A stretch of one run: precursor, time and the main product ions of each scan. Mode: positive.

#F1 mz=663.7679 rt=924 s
{"productMz": [607.326,551.321,552.285,495.285,608.280,496.272,497.307,553.299,609.305], "i": [1.000,0.904,0.400,0.315,0.273,0.196,0.058,0.047,0.034]}

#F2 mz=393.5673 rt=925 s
{"productMz": [268.171,269.166,267.205,335.280,251.162,211.130,199.079,309.182,283.224,270.183,375.236,173.098,157.130,336.220], "i": [1.000,0.331,0.195,0.153,0.092,0.090,0.090,0.061,0.059,0.046,0.043,0.043,0.041,0.038]}

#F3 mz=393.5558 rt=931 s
{"productMz": [268.144,269.177,267.187,377.252,335.248,375.302,251.156,241.180,199.097,309.198,270.161,249.135,291.126,213.130], "i": [1.000,0.430,0.239,0.206,0.173,0.109,0.088,0.062,0.060,0.059,0.055,0.049,0.048,0.048]}

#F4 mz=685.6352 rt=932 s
{"productMz": [429.041,478.804,309.053,668.086,233.073,667.476,428.426,669.426,654.397,418.116,639.600,674.460,668.256,355.023], "i": [1.000,0.456,0.390,0.390,0.374,0.366,0.350,0.344,0.299,0.277,0.266,0.262,0.260,0.251]}

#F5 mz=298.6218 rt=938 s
{"productMz": [182.137,263.210,154.084,242.178,239.002,280.288,281.242,254.244,225.203,285.991,279.092,109.083,281.042,199.058], "i": [1.000,0.879,0.687,0.638,0.598,0.576,0.573,0.572,0.532,0.516,0.487,0.453,0.433,0.348]}

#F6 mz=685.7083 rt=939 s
{"productMz": [429.020,615.378,668.373,669.380,430.064,616.497,515.327,667.541,430.994,431.244,674.550,489.309,309.334,676.171], "i": [1.000,0.389,0.385,0.264,0.235,0.220,0.212,0.198,0.190,0.169,0.166,0.164,0.157,0.156]}

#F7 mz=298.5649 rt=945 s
{"productMz": [280.014,195.022,203.071,283.022,183.116,228.927,251.147,252.803,107.146,237.053,200.022,223.241,102.019,256.114], "i": [1.000,0.586,0.575,0.544,0.443,0.348,0.335,0.330,0.311,0.298,0.293,0.263,0.163,0.162]}

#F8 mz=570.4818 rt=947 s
{"productMz": [371.197,553.305,554.348,372.198,552.395,327.156,221.123,177.028,466.229,465.289,309.006,552.607,283.163,265.041], "i": [1.000,0.785,0.209,0.122,0.074,0.059,0.054,0.052,0.039,0.038,0.036,0.035,0.032,0.031]}

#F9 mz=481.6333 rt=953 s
{"productMz": [355.207,356.201,325.162,465.303,283.125,453.249,464.997], "i": [1.000,0.229,0.118,0.109,0.063,0.045,0.036]}

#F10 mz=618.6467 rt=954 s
{"productMz": [283.261,284.249,255.260,269.242,499.369,600.435,227.232,601.350,311.297], "i": [1.000,0.183,0.138,0.099,0.077,0.055,0.034,0.034,0.032]}

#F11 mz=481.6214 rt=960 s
{"productMz": [465.344,283.165,355.243,466.259,463.356,325.242,356.239,464.455,284.171,177.076,326.196], "i": [1.000,0.622,0.369,0.153,0.119,0.093,0.076,0.065,0.062,0.052,0.036]}

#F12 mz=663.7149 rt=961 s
{"productMz": [607.300,551.311,552.306,608.321,495.237,496.263,543.336,497.340,607.679,553.302], "i": [1.000,0.860,0.341,0.302,0.240,0.181,0.055,0.036,0.035,0.030]}

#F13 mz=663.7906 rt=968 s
{"productMz": [607.305,551.287,552.245,608.322,495.240,496.278,543.349,407.078,497.332,553.210,609.299,297.366], "i": [1.000,0.889,0.404,0.316,0.243,0.182,0.071,0.044,0.044,0.041,0.040,0.035]}

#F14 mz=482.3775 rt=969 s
{"productMz": [465.296,283.146,466.303,284.146,464.350,355.229,463.368,177.058,325.189], "i": [1.000,0.739,0.342,0.098,0.095,0.074,0.068,0.057,0.034]}

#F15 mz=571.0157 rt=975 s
{"productMz": [371.167,323.309,553.321,281.241,555.332,309.309,554.448,552.888,372.124,265.144,552.426,177.067,283.182,267.211], "i": [1.000,0.868,0.628,0.244,0.206,0.200,0.175,0.097,0.093,0.084,0.082,0.078,0.077,0.066]}

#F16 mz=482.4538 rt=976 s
{"productMz": [465.304,283.141,466.298,284.149,463.343,177.113,464.305,355.185,467.244], "i": [1.000,0.459,0.244,0.126,0.080,0.048,0.036,0.035,0.032]}

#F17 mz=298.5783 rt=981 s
{"productMz": [220.998,263.117,280.200,270.241,209.990,267.017,254.303,262.791,255.084,111.115,176.929,252.834,186.177,281.053], "i": [1.000,0.700,0.651,0.546,0.517,0.434,0.408,0.304,0.286,0.283,0.243,0.194,0.158,0.157]}

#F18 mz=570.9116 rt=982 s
{"productMz": [371.178,553.341,323.255,554.366,372.166,281.173,555.349,309.316,552.866,283.184,552.391,265.143,554.763,177.038], "i": [1.000,0.973,0.428,0.222,0.174,0.149,0.125,0.119,0.093,0.062,0.061,0.051,0.051,0.048]}

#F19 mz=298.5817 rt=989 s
{"productMz": [270.317,179.178,279.253,282.274,252.053,281.913,282.928,124.115,261.147,235.052,157.146,275.271,280.164,158.147], "i": [1.000,0.675,0.653,0.574,0.548,0.438,0.435,0.380,0.296,0.291,0.255,0.245,0.228,0.203]}

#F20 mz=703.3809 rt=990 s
{"productMz": [569.332,701.410,683.458,684.340,419.161,503.198,685.413,570.350,233.176,684.478,263.104,309.238,686.387,689.454], "i": [1.000,0.987,0.831,0.720,0.624,0.350,0.307,0.169,0.161,0.150,0.121,0.121,0.113,0.110]}

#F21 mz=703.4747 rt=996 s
{"productMz": [701.422,685.360,503.232,684.418,569.317,504.186,309.175,419.169,683.355,689.850,459.272,686.370,686.086,355.943], "i": [1.000,0.220,0.203,0.126,0.103,0.083,0.073,0.070,0.068,0.056,0.047,0.043,0.042,0.041]}

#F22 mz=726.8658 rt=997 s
{"productMz": [681.350,682.443,561.315,663.282,682.048,680.730,694.421,670.406,413.279,543.287,502.227,233.046,441.196,339.253], "i": [1.000,0.304,0.106,0.068,0.068,0.051,0.050,0.039,0.037,0.036,0.035,0.034,0.034,0.031]}

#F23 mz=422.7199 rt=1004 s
{"productMz": [336.248,337.260,405.281,134.133,407.251,350.305,239.075,148.114,322.216,338.271,377.307,406.307,351.289,364.257], "i": [1.000,0.341,0.230,0.203,0.187,0.128,0.117,0.096,0.085,0.064,0.060,0.052,0.047,0.038]}

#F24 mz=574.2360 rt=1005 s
{"productMz": [283.284,557.321,556.527,281.261,555.378,255.257,284.295,538.492,280.217,276.324,269.300,539.580,301.197,557.587], "i": [1.000,0.638,0.637,0.328,0.261,0.202,0.202,0.190,0.113,0.109,0.101,0.099,0.069,0.068]}

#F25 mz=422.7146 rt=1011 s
{"productMz": [336.250,337.260,405.278,148.162,407.255,350.319,134.118,322.262,351.304,406.314,239.126,323.208,338.292,377.327], "i": [1.000,0.259,0.130,0.111,0.110,0.093,0.087,0.068,0.066,0.053,0.047,0.045,0.044,0.039]}

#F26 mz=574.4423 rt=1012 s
{"productMz": [283.258,557.330,556.515,284.271,323.338,255.252,269.218,538.455,558.370,455.349,557.827,555.424,559.235,259.210], "i": [1.000,0.828,0.330,0.213,0.177,0.158,0.153,0.097,0.074,0.070,0.070,0.065,0.042,0.040]}

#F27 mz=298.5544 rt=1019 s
{"productMz": [133.048,219.054,279.303,113.084,171.084,239.146,281.081,186.991,280.059,107.113,225.083,270.303,102.876,268.146], "i": [1.000,0.680,0.525,0.353,0.348,0.257,0.250,0.240,0.220,0.199,0.180,0.173,0.140,0.097]}

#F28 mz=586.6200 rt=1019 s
{"productMz": [530.328,474.306,475.303,531.346,476.301], "i": [1.000,0.632,0.284,0.176,0.036]}

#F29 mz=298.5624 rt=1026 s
{"productMz": [244.022,280.171,183.147,181.991,219.210,270.335,255.084,163.115,253.251,138.084,238.178,279.152,211.115,243.145], "i": [1.000,0.972,0.528,0.520,0.372,0.349,0.349,0.334,0.333,0.320,0.256,0.252,0.230,0.184]}

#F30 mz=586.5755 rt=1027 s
{"productMz": [530.337,474.336,475.299,531.332,281.254,569.325,372.169,570.366,371.205,283.244,568.417,567.385,532.292,476.417], "i": [1.000,0.683,0.355,0.274,0.211,0.191,0.160,0.132,0.128,0.115,0.100,0.068,0.067,0.061]}

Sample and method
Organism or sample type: Fungi
Mass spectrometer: amaZon X
Preparation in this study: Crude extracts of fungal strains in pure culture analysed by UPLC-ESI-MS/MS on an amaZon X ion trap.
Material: crude extract of pure fungal culture
Method: UPLC-ESI-MS/MS, amaZon X
Setting: root endosphere isolate
Data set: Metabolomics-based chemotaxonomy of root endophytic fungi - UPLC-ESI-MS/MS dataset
